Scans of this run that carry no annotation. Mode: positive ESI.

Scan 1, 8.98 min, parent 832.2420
tall (40-100%): 832.2378
medium (10-40%): 355.0695
short (0-10%): 184.0717,221.0825,281.0497,341.0168,415.0370,429.0867,503.1127,577.1246

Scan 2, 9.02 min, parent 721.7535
tall (40-100%): 721.7514
medium (10-40%): 59.0636,88.1133,369.3495,370.3553,451.2191,580.5360,622.6462
short (0-10%): 634.6480,686.6255

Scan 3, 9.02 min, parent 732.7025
tall (40-100%): 732.6961
medium (10-40%): 88.1134
short (0-10%): 184.0717,370.3684,549.4771,646.6490,672.5984,674.6481,697.6255,715.5854

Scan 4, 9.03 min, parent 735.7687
tall (40-100%): 576.5040,735.7673
medium (10-40%): 88.1132,437.3585,438.3622,462.3712,575.4957,634.6520,648.6647,718.5950

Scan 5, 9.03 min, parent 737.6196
tall (40-100%): 737.6111
medium (10-40%): 702.5803
short (0-10%): 59.0632,88.1143,431.2797,432.2868,579.5327,632.6374,646.6569,684.5624

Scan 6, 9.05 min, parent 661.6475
tall (40-100%): 626.6110
medium (10-40%): 661.6440
short (0-10%): 293.2113,346.3355,360.3493,643.6572

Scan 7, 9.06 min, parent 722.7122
tall (40-100%): 722.7143
short (0-10%): 59.0636,369.3524,425.3629,449.3637,521.4531,575.5042,607.5634,704.6868,705.4910

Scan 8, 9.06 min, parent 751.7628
tall (40-100%): 751.7634
medium (10-40%): 88.1133,646.6458
short (0-10%): 264.2682,369.3499,652.6653,664.6669

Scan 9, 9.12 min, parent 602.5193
tall (40-100%): 602.5189
medium (10-40%): 88.1131
short (0-10%): 191.0704,192.0755,209.0811,236.2389,252.2652,416.2560,537.2536,584.5807

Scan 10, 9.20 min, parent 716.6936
tall (40-100%): 716.6901
medium (10-40%): 59.0630

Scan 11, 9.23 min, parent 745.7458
tall (40-100%): 88.1131,745.7380
short (0-10%): 88.0769,687.5695,743.3702

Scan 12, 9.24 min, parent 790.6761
tall (40-100%): 88.1128,184.0728,605.5471,756.5491,772.5461
medium (10-40%): 649.5312,680.6129,686.6139,732.5528,773.6130

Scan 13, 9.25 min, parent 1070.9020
tall (40-100%): 413.2635,680.6174
short (0-10%): 429.3690

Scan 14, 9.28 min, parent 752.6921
tall (40-100%): 752.6819
medium (10-40%): 88.1133
short (0-10%): 74.1002,361.2757,367.3365,369.3506,392.2888,611.5257,637.5456,711.3610

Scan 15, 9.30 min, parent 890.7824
tall (40-100%): 855.7423,890.7745
medium (10-40%): 573.4877,577.5142,599.5023,617.5066
short (0-10%): 576.5070,616.5004,837.7349,873.7452

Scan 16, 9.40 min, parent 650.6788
tall (40-100%): 650.6797
medium (10-40%): 282.3141,632.6651
short (0-10%): 264.2714,282.2789,300.3255,368.3897,563.3986,633.6504

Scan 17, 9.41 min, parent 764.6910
tall (40-100%): 764.6877
medium (10-40%): 102.1289
short (0-10%): 101.1085,579.5326

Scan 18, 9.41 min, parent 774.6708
tall (40-100%): 774.6711
medium (10-40%): 88.1134
short (0-10%): 184.0722,490.4539,492.4769,518.4921,520.5105,689.5583,756.5547,756.7148

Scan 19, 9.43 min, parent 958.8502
tall (40-100%): 958.8363
medium (10-40%): 647.5041
short (0-10%): 88.1122,605.5505,613.4790,623.5029,637.4807,649.5164,923.7165,941.7203

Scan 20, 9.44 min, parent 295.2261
tall (40-100%): 277.2157
medium (10-40%): 179.1414
short (0-10%): 67.0567,84.0828,121.0998,127.0888,133.0983,135.1159,151.1106,253.1597

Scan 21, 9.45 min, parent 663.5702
tall (40-100%): 369.3506,663.5636
medium (10-40%): 277.2146,295.2266
short (0-10%): 551.3275,576.4162,607.3881

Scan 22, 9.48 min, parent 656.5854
tall (40-100%): 369.3510
medium (10-40%): 591.3691,656.5893
short (0-10%): 271.2252,281.0162,309.0462,439.3743,621.4280,639.4225,639.5723

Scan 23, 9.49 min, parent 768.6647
tall (40-100%): 768.6537
medium (10-40%): 751.6408
short (0-10%): 151.0748,184.0732,191.1048,205.1204,465.3665,579.5417,627.5318,750.7419

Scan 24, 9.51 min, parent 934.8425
tall (40-100%): 623.5027,625.5179,917.7170
medium (10-40%): 613.4836
short (0-10%): 88.1130,339.2897,615.4993,621.4882,647.5031,899.7267

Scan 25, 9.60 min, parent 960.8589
tall (40-100%): 649.5168
medium (10-40%): 88.1133,615.4949,625.5165,647.5056,925.7872,943.7383
short (0-10%): 339.2871,623.5036,661.4789

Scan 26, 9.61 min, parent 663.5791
tall (40-100%): 369.3508,495.2698,607.3892
medium (10-40%): 277.2223,295.2277,551.3249,562.3722,562.4058,576.4130,646.5733

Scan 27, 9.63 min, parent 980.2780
tall (40-100%): 980.2737
medium (10-40%): 429.0880,963.7243
short (0-10%): 221.0848,281.0492,295.1042,341.0173,355.0713,503.1061,655.5081

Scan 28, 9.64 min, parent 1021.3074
tall (40-100%): 1021.2982
short (0-10%): 59.0650,1004.7893

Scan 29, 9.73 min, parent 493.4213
tall (40-100%): 102.1285
medium (10-40%): 103.1314
short (0-10%): 60.0841

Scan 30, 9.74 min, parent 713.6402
tall (40-100%): 713.6359
medium (10-40%): 429.3690
short (0-10%): 165.0930,177.0897,233.1462,401.3670,495.4406,496.4366,496.4534,678.6467

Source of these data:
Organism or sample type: Homo sapiens
Study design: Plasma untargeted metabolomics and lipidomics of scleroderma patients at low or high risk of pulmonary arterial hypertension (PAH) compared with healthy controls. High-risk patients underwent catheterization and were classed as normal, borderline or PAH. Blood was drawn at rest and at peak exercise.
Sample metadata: material: plasma; method: reversed-phase LC-MS, positive mode, QTOF; treatment: peak exercise; clinical group: healthy control
Dataset: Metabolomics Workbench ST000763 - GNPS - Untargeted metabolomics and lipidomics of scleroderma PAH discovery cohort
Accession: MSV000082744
